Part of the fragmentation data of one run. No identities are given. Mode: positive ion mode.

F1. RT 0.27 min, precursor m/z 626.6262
164.9314, 7; 180.9036, 8; 238.8655, 5; 244.8676, 5; 260.8453, 5; 280.8459, 5; 296.8222, 4; 302.8279, 11; 318.7995, 5; 320.8020, 6; 360.7895, 5; 402.7864, 4; 477.9918, 6; 478.9936, 6; 540.0075, 5; 541.0086, 17; 542.0112, 4; 559.0242, 7; 622.0270, 4; 623.0318, 100; 624.0350, 66; 625.0396, 7

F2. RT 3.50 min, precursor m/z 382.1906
89.0618, 20; 331.1764, 14; 331.2154, 15; 380.1740, 14; 382.1875, 100

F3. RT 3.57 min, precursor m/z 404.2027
304.1394, 8; 347.1709, 10; 375.1991, 10; 391.1964, 16; 401.7008, 15; 404.1996, 100

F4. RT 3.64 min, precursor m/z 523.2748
89.0601, 5; 111.0431, 3; 133.0871, 9; 217.1070, 5; 251.0825, 5; 261.1305, 4; 287.1512, 3; 305.1550, 5; 349.1866, 4; 393.2077, 8; 437.2345, 5; 498.2529, 9; 498.7567, 5; 499.2630, 5; 520.2659, 58; 520.7666, 32; 521.2648, 17; 521.7650, 5; 523.2725, 100

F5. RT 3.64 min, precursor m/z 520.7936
89.0601, 79; 113.0597, 44; 133.0825, 92; 155.0687, 61; 173.0805, 73; 217.1058, 62; 305.1530, 51; 349.1842, 100; 393.2036, 47; 437.2307, 63; 498.2555, 69; 498.7531, 51

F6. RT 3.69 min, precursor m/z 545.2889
89.0597, 9; 111.0452, 2; 133.0853, 7; 155.0664, 2; 173.0761, 4; 177.1154, 3; 233.0753, 2; 243.1236, 4; 261.1294, 4; 305.1562, 3; 337.1015, 4; 349.1890, 6; 393.2126, 6; 437.2427, 4; 503.2458, 3; 520.2611, 3; 525.2875, 3; 542.2782, 41; 542.7814, 26; 543.2776, 13; 543.7773, 4; 545.2872, 100

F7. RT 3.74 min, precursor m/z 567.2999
87.0454, 4; 89.0599, 11; 133.0842, 12; 137.0593, 3; 155.0687, 4; 177.1141, 3; 217.1066, 3; 243.1243, 2; 261.1331, 4; 305.1635, 3; 349.1820, 4; 393.2099, 10; 437.2372, 6; 438.2384, 2; 481.2626, 4; 525.2930, 3; 542.2758, 5; 542.7697, 3; 564.2906, 35; 564.7916, 30; 565.2914, 14; 567.2999, 100

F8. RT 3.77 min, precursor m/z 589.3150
87.0441, 1; 89.0605, 5; 133.0860, 7; 155.0692, 1; 177.1145, 2; 217.1042, 3; 243.1240, 1; 261.1352, 3; 305.1549, 2; 349.1827, 4; 393.2094, 4; 437.2387, 4; 481.2637, 3; 482.2675, 1; 525.2865, 1; 564.2836, 2; 564.7958, 1; 586.3026, 36; 586.8057, 22; 587.3033, 12; 587.8008, 2; 589.3121, 100

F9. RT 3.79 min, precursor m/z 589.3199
89.0602, 14; 95.0506, 2; 111.0452, 4; 131.0715, 2; 133.0869, 17; 137.0599, 3; 155.0713, 6; 177.1130, 7; 243.1224, 3; 261.1281, 3; 287.1522, 2; 305.1595, 3; 349.1833, 5; 375.2016, 3; 393.2090, 5; 437.2349, 5; 481.2624, 5; 586.3033, 41; 586.8068, 23; 587.3083, 9; 587.8028, 4; 589.3128, 100

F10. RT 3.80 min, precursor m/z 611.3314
87.0460, 1; 89.0602, 4; 131.0698, 1; 133.0854, 7; 173.0797, 1; 177.1113, 1; 217.1055, 2; 243.1296, 2; 261.1314, 2; 287.1442, 1; 305.1555, 2; 349.1835, 4; 393.2096, 4; 437.2344, 4; 481.2633, 2; 586.3062, 2; 586.8189, 1; 608.3152, 34; 608.8197, 21; 609.3169, 9; 609.8209, 2; 611.3246, 100

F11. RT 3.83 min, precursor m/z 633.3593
89.0607, 18; 111.0434, 4; 133.0871, 26; 155.0702, 10; 173.0810, 4; 175.0994, 3; 177.1109, 7; 217.1044, 6; 243.1219, 3; 261.1316, 5; 305.1552, 7; 331.1774, 4; 349.1837, 6; 393.2122, 10; 437.2375, 12; 481.2613, 8; 525.2859, 3; 608.3129, 6; 630.3281, 100; 630.8318, 60; 631.3325, 32; 631.8365, 10

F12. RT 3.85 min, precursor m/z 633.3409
89.0606, 7; 111.0428, 1; 133.0872, 8; 155.0715, 1; 177.1114, 3; 217.1014, 2; 243.1228, 1; 261.1314, 3; 287.1465, 1; 305.1560, 3; 349.1814, 4; 393.2100, 4; 437.2379, 5; 481.2633, 3; 525.2911, 2; 608.3176, 2; 608.8222, 1; 630.3290, 31; 630.8318, 20; 631.3336, 12; 631.8388, 3; 633.3389, 100

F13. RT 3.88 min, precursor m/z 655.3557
87.0454, 2; 89.0597, 5; 133.0854, 7; 177.1127, 3; 199.0965, 1; 217.1064, 1; 261.1341, 3; 305.1552, 3; 349.1855, 3; 393.2100, 5; 437.2371, 5; 438.2414, 1; 481.2623, 5; 482.2639, 1; 525.2872, 3; 630.3285, 1; 630.8317, 1; 652.3441, 33; 652.8451, 18; 653.3470, 12; 653.8517, 2; 655.3513, 100

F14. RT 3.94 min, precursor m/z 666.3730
89.0608, 27; 111.0464, 9; 133.0853, 47; 137.0540, 6; 177.1103, 18; 239.1484, 7; 305.1563, 14; 349.1842, 13; 371.2304, 6; 393.2088, 10; 437.2337, 13; 481.2550, 11; 525.2940, 12; 569.3194, 6; 622.0229, 100; 623.0273, 10

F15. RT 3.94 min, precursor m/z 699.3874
89.0610, 18; 133.0857, 42; 134.0906, 4; 155.0719, 5; 175.0967, 7; 177.1144, 11; 199.0956, 8; 217.1062, 8; 243.1255, 8; 261.1262, 5; 305.1591, 7; 349.1830, 9; 375.1993, 4; 393.2100, 16; 437.2359, 15; 481.2608, 13; 525.2913, 13; 526.2945, 4; 696.3680, 100; 696.8694, 71; 697.3696, 39; 697.8751, 13

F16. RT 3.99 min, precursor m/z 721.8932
87.0461, 3; 89.0605, 9; 133.0860, 16; 177.1103, 5; 199.0995, 2; 261.1307, 4; 305.1557, 5; 349.1838, 6; 393.2046, 6; 437.2339, 8; 481.2615, 11; 525.2928, 7; 526.2856, 2; 569.3115, 3; 570.3287, 2; 613.3437, 3; 718.3845, 26; 718.8821, 28; 719.3841, 11; 719.8784, 6; 720.3821, 2; 721.8930, 100

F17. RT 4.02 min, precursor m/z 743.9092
89.0592, 12; 131.0714, 2; 133.0847, 19; 177.1141, 7; 221.1387, 3; 239.1516, 3; 261.1311, 6; 305.1558, 8; 349.1828, 8; 393.2099, 9; 437.2412, 6; 481.2545, 6; 525.2889, 12; 526.2930, 3; 569.3132, 9; 570.3174, 3; 740.3936, 24; 740.8956, 27; 741.3978, 12; 741.8987, 8; 742.3994, 2; 743.9062, 100

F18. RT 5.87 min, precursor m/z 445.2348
120.9681, 9; 154.9449, 8; 172.9503, 9; 190.9641, 6; 195.0013, 9; 210.9664, 6; 228.9750, 8; 246.9901, 6; 285.2424, 69; 286.2490, 7; 308.9442, 19; 325.2339, 7; 326.9514, 8; 364.9676, 8; 383.1459, 5; 387.1901, 17; 405.2024, 100; 406.2048, 9; 421.1667, 32; 422.1716, 8; 439.1743, 28; 440.1782, 6

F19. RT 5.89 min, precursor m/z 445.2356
120.9649, 9; 154.9441, 6; 172.9527, 8; 176.9930, 5; 190.9633, 7; 195.0016, 13; 210.9672, 4; 228.9803, 12; 246.9882, 5; 285.2439, 53; 286.2468, 8; 290.9360, 5; 308.9432, 15; 325.2335, 4; 326.9550, 5; 364.9743, 10; 387.1924, 12; 405.2029, 100; 406.2069, 6; 421.1726, 26; 439.1761, 17; 440.1756, 6

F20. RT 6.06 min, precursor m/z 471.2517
120.9661, 6; 172.9528, 5; 190.9616, 4; 195.0054, 12; 210.9683, 5; 228.9729, 4; 308.9480, 4; 311.2585, 53; 312.2632, 7; 351.2513, 10; 391.1573, 5; 413.2039, 13; 431.1288, 4; 431.2168, 100; 432.2187, 11; 447.1813, 57; 448.1860, 5; 465.1870, 5

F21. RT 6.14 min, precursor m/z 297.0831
73.0482, 6; 91.0586, 6; 225.0421, 53; 226.0441, 9; 227.0316, 11; 229.0045, 6; 248.9906, 7; 265.0212, 24; 266.0165, 7; 266.9989, 65; 268.0002, 12; 268.9962, 13; 281.0520, 36; 282.0512, 8; 283.0325, 100; 284.0318, 36; 285.0258, 13

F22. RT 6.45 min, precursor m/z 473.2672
120.9663, 5; 154.9432, 6; 172.9520, 5; 195.0048, 15; 210.9676, 4; 228.9793, 12; 246.9915, 4; 252.9193, 4; 308.9442, 17; 313.2740, 56; 314.2775, 7; 326.9533, 4; 353.2682, 8; 364.9709, 8; 393.1721, 4; 415.2207, 7; 433.2330, 100; 434.2353, 10; 449.1978, 34; 450.2031, 9; 467.2102, 28; 468.2143, 7

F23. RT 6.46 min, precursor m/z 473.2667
120.9642, 6; 136.9329, 6; 190.9633, 7; 195.0034, 12; 228.9779, 16; 270.9344, 6; 290.9331, 6; 308.9446, 22; 313.2747, 55; 314.2776, 9; 326.9578, 9; 353.2695, 6; 364.9702, 18; 382.9852, 6; 393.1718, 6; 415.2245, 11; 433.2326, 100; 434.2387, 12; 449.1974, 41; 450.2008, 12; 467.2092, 27; 468.2169, 9

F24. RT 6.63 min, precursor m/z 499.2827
120.9664, 4; 136.9300, 4; 145.9985, 3; 154.9434, 4; 195.0043, 8; 210.9672, 4; 228.9806, 7; 308.9445, 7; 339.2153, 7; 339.2895, 38; 340.2946, 10; 364.9723, 6; 379.2830, 4; 441.2390, 8; 457.2037, 7; 458.2049, 4; 459.2489, 100; 460.2517, 14; 475.2136, 87; 476.2174, 30; 477.2169, 4; 493.2245, 13

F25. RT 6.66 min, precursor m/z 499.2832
120.9659, 10; 190.9634, 5; 195.0038, 13; 210.9698, 8; 228.9792, 12; 246.9910, 6; 308.9447, 12; 313.2763, 6; 339.2203, 5; 339.2893, 75; 340.2941, 7; 357.2316, 5; 364.9745, 5; 379.2802, 5; 441.2383, 16; 457.2036, 6; 459.2489, 100; 460.2478, 14; 475.2141, 98; 476.2177, 25; 477.2157, 6; 493.2263, 10

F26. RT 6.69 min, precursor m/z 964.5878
142.0261, 3; 155.0115, 6; 216.0662, 5; 308.2842, 4; 309.2987, 4; 313.2758, 67; 314.2782, 6; 339.2894, 100; 340.2936, 20; 341.2941, 5; 393.2423, 3; 419.2573, 7; 449.2718, 5; 462.2985, 18; 463.3027, 10; 467.2752, 4; 480.2641, 10; 480.3108, 97; 481.3151, 24; 482.3117, 6; 485.2911, 3; 502.2910, 3

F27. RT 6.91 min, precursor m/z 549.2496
210.9678, 7; 228.9791, 14; 246.9915, 7; 303.0146, 5; 334.0886, 4; 339.2272, 5; 343.0890, 4; 419.1923, 4; 457.2030, 17; 457.7031, 9; 475.2122, 100; 476.2158, 29; 477.2192, 5; 493.2285, 8; 549.2505, 6

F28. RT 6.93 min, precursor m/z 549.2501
228.9764, 14; 339.2214, 8; 343.0872, 7; 357.2323, 5; 419.1879, 5; 457.2026, 17; 475.2151, 100; 476.2186, 23; 477.2195, 5; 493.2199, 10; 494.2272, 4; 549.2534, 13

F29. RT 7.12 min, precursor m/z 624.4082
244.1545, 1; 331.9543, 1; 393.9701, 2; 413.9791, 2; 415.9738, 2; 455.9865, 2; 475.9948, 2; 477.9913, 4; 482.3845, 1; 540.0055, 10; 541.0066, 1; 558.0166, 4; 622.0289, 100

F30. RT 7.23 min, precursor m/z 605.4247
465.3634, 3; 605.4235, 100

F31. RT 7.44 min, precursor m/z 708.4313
89.0594, 4; 133.0856, 6; 283.2258, 5; 283.2643, 37; 284.2694, 11; 309.2820, 4; 437.2382, 4; 481.2554, 4; 705.4199, 16; 705.9206, 15; 706.4014, 4; 706.4329, 6; 706.7319, 4; 708.4272, 100

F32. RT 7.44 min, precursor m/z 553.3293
255.2332, 25; 256.2379, 4; 283.2670, 6; 550.8255, 5; 551.3228, 4; 551.6527, 7; 553.3275, 100

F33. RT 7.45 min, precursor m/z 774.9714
89.0601, 7; 133.0853, 17; 137.0593, 3; 177.1134, 8; 243.1219, 4; 283.2633, 53; 284.2664, 12; 771.4614, 14; 771.9590, 18; 772.4719, 5; 774.9656, 100

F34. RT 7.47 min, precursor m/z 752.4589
89.0618, 2; 133.0846, 12; 137.0582, 2; 177.1115, 5; 221.1392, 3; 283.2637, 55; 284.2664, 10; 287.1531, 4; 309.2790, 3; 393.2163, 3; 419.2234, 3; 437.2405, 3; 463.2565, 2; 481.2624, 4; 525.2861, 2; 749.4398, 16; 749.9434, 11; 750.4514, 8; 750.9213, 4; 752.4533, 100

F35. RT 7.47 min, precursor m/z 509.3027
255.2317, 51; 339.2911, 6; 341.3095, 7; 492.3086, 7; 506.2876, 6; 506.7982, 6; 509.3014, 100

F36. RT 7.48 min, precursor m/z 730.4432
89.0607, 3; 133.0836, 8; 177.1149, 3; 283.2634, 45; 284.2674, 13; 287.1469, 2; 309.2800, 4; 481.2634, 3; 727.4263, 16; 727.9355, 10; 728.4351, 7; 730.4383, 100

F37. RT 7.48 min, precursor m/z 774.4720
89.0616, 3; 131.0704, 2; 133.0854, 14; 177.1129, 5; 283.1721, 2; 283.2628, 46; 284.2672, 12; 285.2704, 3; 305.1519, 2; 375.2014, 2; 393.2112, 2; 419.2286, 2; 481.2704, 2; 525.2872, 4; 771.4554, 9; 771.9662, 16; 772.4646, 6; 774.4656, 100

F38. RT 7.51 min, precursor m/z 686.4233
89.0588, 6; 133.0879, 11; 137.0638, 2; 177.1134, 2; 283.2654, 55; 284.2661, 8; 287.1483, 3; 309.2802, 4; 393.2074, 2; 481.2680, 3; 525.3028, 2; 683.4006, 14; 683.9062, 12; 684.4153, 8; 684.9142, 4; 686.4140, 100

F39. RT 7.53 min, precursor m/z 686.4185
87.0458, 2; 89.0601, 6; 133.0850, 20; 134.0886, 3; 155.0729, 2; 177.1140, 5; 243.1250, 2; 251.0789, 2; 283.1960, 2; 283.2639, 57; 284.2682, 17; 287.1543, 2; 309.2811, 6; 310.2828, 2; 331.1804, 2; 437.2365, 2; 481.2622, 2; 683.4019, 16; 683.9066, 10; 684.4085, 7; 684.9180, 2; 686.4130, 100

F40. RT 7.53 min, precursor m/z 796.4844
89.0596, 2; 133.0851, 10; 134.0900, 1; 155.0719, 2; 177.1116, 5; 255.2318, 10; 283.2648, 54; 284.2682, 10; 285.2709, 2; 311.2960, 2; 331.1826, 2; 419.2276, 2; 481.2591, 3; 525.2866, 1; 663.3327, 1; 774.4631, 2; 782.4456, 1; 793.4739, 13; 793.9731, 12; 794.4767, 9; 794.9803, 3; 796.4790, 100

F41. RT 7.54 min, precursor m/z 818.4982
89.0605, 4; 133.0871, 12; 177.1125, 5; 239.2371, 2; 255.2350, 4; 283.2642, 55; 284.2665, 11; 309.2806, 3; 311.2896, 2; 331.1788, 3; 349.1805, 2; 437.2408, 2; 481.2625, 3; 525.2823, 3; 730.4241, 2; 730.9436, 2; 752.9435, 2; 793.4724, 2; 815.4901, 12; 815.9872, 15; 816.4849, 5; 818.4906, 100

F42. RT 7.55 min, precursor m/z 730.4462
89.0601, 5; 133.0870, 11; 177.1116, 3; 195.1246, 1; 243.1227, 2; 283.1883, 2; 283.2641, 56; 284.2664, 11; 285.2676, 2; 287.1448, 1; 331.1719, 1; 393.2098, 1; 437.2356, 3; 481.2664, 2; 597.2996, 2; 705.4172, 2; 709.0786, 2; 727.4299, 16; 727.9332, 14; 728.4349, 6; 728.9337, 3; 730.4406, 100

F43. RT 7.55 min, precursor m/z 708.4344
87.0441, 2; 89.0593, 6; 111.0451, 2; 131.0697, 2; 133.0873, 10; 137.0609, 2; 177.1149, 3; 255.2312, 4; 283.2635, 61; 284.2687, 14; 285.2697, 2; 287.1507, 3; 309.2796, 6; 331.1790, 3; 375.2001, 2; 437.2269, 2; 481.2678, 3; 705.4204, 20; 705.9219, 11; 706.4170, 9; 706.9262, 3; 708.4261, 100

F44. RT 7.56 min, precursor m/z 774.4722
89.0609, 3; 133.0855, 10; 134.0923, 2; 177.1120, 2; 199.0967, 1; 239.2363, 1; 255.2321, 1; 256.2346, 1; 283.1819, 2; 283.2638, 51; 284.2667, 10; 285.2751, 1; 311.2968, 2; 437.2355, 2; 525.2861, 2; 641.3187, 2; 752.4527, 2; 771.4598, 10; 771.9578, 14; 772.4595, 8; 772.9611, 3; 774.4670, 100

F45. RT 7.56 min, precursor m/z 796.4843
89.0597, 2; 131.0683, 2; 133.0863, 10; 177.1155, 2; 221.1421, 1; 255.2326, 3; 283.2638, 57; 284.2668, 9; 309.2780, 1; 331.1803, 2; 437.2388, 1; 481.2598, 2; 525.2850, 2; 663.3250, 2; 708.4208, 1; 708.9292, 2; 752.4550, 1; 793.4739, 12; 793.9725, 11; 794.4760, 7; 794.9681, 2; 796.4792, 100

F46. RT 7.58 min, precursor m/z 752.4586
89.0587, 2; 111.0455, 1; 133.0850, 9; 134.0878, 1; 137.0621, 1; 177.1131, 4; 283.2630, 61; 284.2677, 14; 285.2702, 3; 287.1478, 2; 309.2755, 2; 375.2043, 2; 419.2337, 2; 463.2531, 1; 481.2570, 2; 525.2879, 1; 619.3070, 2; 749.4398, 17; 749.9449, 19; 750.4460, 8; 750.9498, 3; 752.4520, 100

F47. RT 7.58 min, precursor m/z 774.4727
89.0600, 5; 133.0851, 10; 177.1126, 5; 255.2325, 4; 283.2640, 64; 284.2665, 11; 285.2729, 3; 287.1511, 2; 305.1552, 2; 309.2778, 2; 375.1967, 2; 393.2107, 2; 437.2370, 4; 481.2641, 3; 525.2864, 2; 569.3124, 2; 641.3145, 2; 771.4573, 14; 771.9539, 16; 772.4598, 9; 772.9615, 4; 774.4662, 100

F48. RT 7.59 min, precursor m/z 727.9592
87.0449, 2; 89.0602, 4; 131.0725, 2; 133.0861, 14; 134.0915, 1; 155.0706, 3; 177.1120, 4; 199.0932, 2; 255.2320, 4; 283.2636, 100; 284.2677, 16; 287.1531, 3; 305.1573, 2; 309.2787, 3; 327.2026, 2; 331.1788, 3; 349.1825, 2; 375.2024, 2; 437.2339, 2; 481.2568, 2; 525.2861, 1; 724.4330, 1

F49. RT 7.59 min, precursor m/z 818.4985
89.0603, 5; 133.0873, 12; 177.1126, 4; 255.2323, 17; 256.2372, 4; 283.2642, 55; 284.2667, 7; 285.2698, 2; 309.2788, 7; 437.2415, 2; 481.2657, 4; 774.4551, 2; 787.4733, 4; 787.9651, 2; 788.4546, 2; 793.4741, 2; 796.4909, 2; 815.4817, 12; 815.9828, 13; 816.4853, 6; 816.9885, 3; 818.4919, 100

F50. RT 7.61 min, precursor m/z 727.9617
89.0596, 6; 113.0588, 3; 133.0856, 14; 137.0596, 2; 155.0710, 2; 175.0958, 2; 177.1123, 4; 199.0924, 3; 221.1380, 2; 239.2397, 2; 243.1240, 2; 255.2313, 8; 283.2630, 100; 284.2668, 14; 285.2684, 2; 287.1478, 2; 309.2809, 3; 311.2929, 2; 331.1803, 2; 393.2133, 2; 481.2536, 2; 543.3945, 2

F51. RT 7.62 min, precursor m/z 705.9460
89.0604, 7; 133.0869, 17; 137.0605, 2; 155.0720, 3; 175.0939, 2; 177.1130, 3; 199.0974, 2; 239.1513, 2; 239.2308, 2; 243.1242, 3; 261.1335, 2; 283.2635, 100; 284.2671, 20; 285.2691, 4; 287.1492, 2; 305.1563, 2; 309.2781, 5; 331.1786, 4; 393.2047, 2; 419.2294, 3; 437.2348, 5; 481.2541, 3

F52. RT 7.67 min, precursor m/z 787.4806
89.0592, 4; 133.0847, 12; 137.0597, 3; 177.1112, 5; 239.1473, 3; 283.2642, 7; 305.1546, 2; 309.2792, 59; 310.2830, 18; 311.2881, 5; 371.2290, 3; 393.2120, 2; 481.2594, 4; 525.2852, 3; 569.3210, 2; 730.4335, 2; 730.9352, 3; 752.4540, 4; 784.4716, 10; 784.9680, 12; 785.4805, 5; 787.4736, 100

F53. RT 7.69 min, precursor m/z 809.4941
89.0587, 4; 133.0859, 8; 144.0763, 2; 177.1108, 5; 265.2518, 3; 283.2602, 2; 309.2794, 60; 310.2807, 13; 311.2894, 6; 375.2060, 3; 437.2410, 2; 525.2835, 2; 686.4259, 2; 686.9181, 2; 687.4193, 2; 691.3680, 2; 774.4761, 3; 787.4744, 2; 806.4827, 11; 806.9781, 11; 807.4988, 5; 809.4868, 100

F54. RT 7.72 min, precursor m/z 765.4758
89.0607, 10; 95.0497, 5; 133.0856, 19; 177.1094, 6; 265.2522, 6; 283.1789, 6; 283.2634, 10; 309.2801, 100; 310.2816, 28; 311.2946, 13; 331.1764, 5; 393.2141, 8; 437.2342, 4; 525.2803, 6; 708.9203, 5; 721.9329, 4; 730.4416, 5; 744.1191, 4; 762.4518, 28; 762.9557, 21; 763.4615, 19; 763.9631, 6

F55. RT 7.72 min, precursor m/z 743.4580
89.0604, 4; 95.0513, 3; 133.0847, 12; 135.1137, 3; 177.1115, 8; 265.2523, 5; 283.2655, 6; 309.2797, 61; 310.2819, 18; 311.2985, 8; 331.1743, 3; 708.4228, 3; 708.9261, 3; 709.4153, 4; 740.4384, 15; 740.9415, 6; 741.4573, 8; 741.9475, 5; 743.4476, 100

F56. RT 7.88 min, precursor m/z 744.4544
133.0839, 12; 269.2428, 4; 283.2589, 6; 309.2827, 11; 311.2940, 30; 312.3021, 5; 597.2996, 5; 715.4468, 4; 741.4489, 8; 744.4566, 100

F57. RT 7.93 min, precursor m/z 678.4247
89.0613, 5; 133.0868, 6; 180.1400, 5; 309.2787, 5; 311.2929, 32; 312.3015, 7; 525.2851, 5; 675.4099, 10; 678.4168, 100

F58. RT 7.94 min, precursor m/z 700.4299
89.0633, 6; 133.0842, 5; 311.2962, 32; 312.2920, 6; 393.2026, 4; 526.2905, 4; 697.4308, 6; 698.4296, 5; 700.4303, 100

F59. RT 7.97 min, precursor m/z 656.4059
133.0884, 5; 177.1110, 6; 283.2637, 9; 309.2779, 9; 311.2927, 29; 312.2981, 11; 525.2831, 5; 636.0514, 6; 653.8942, 9; 656.4026, 100

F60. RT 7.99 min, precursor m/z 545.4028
283.2657, 8; 311.2928, 2; 545.4016, 100

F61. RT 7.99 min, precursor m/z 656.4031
133.0855, 10; 166.0905, 4; 177.1107, 4; 283.2638, 15; 284.2717, 8; 309.2798, 3; 311.2971, 27; 312.2928, 7; 636.3904, 4; 653.3854, 7; 653.8904, 4; 656.4026, 100

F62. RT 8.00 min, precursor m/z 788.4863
89.0620, 3; 133.0873, 8; 155.0691, 3; 177.1124, 8; 239.1497, 3; 311.2473, 4; 311.2943, 44; 312.2984, 8; 331.1789, 3; 349.1881, 4; 481.2511, 5; 700.4332, 3; 785.4634, 10; 785.9715, 4; 786.4769, 4; 786.9767, 3; 788.4801, 100

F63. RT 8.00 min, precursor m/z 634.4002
133.0858, 17; 177.1106, 13; 198.1496, 11; 283.2643, 100; 284.2759, 22; 311.2943, 77; 312.2971, 27; 481.2619, 11; 631.8712, 12

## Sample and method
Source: Leptospira
Acquired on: maXis
Medium: medium with vitamin B12
Method: C18 LC-MS/MS positive mode, maXis
Strain: Paris
Dataset: Leptospira-media-test
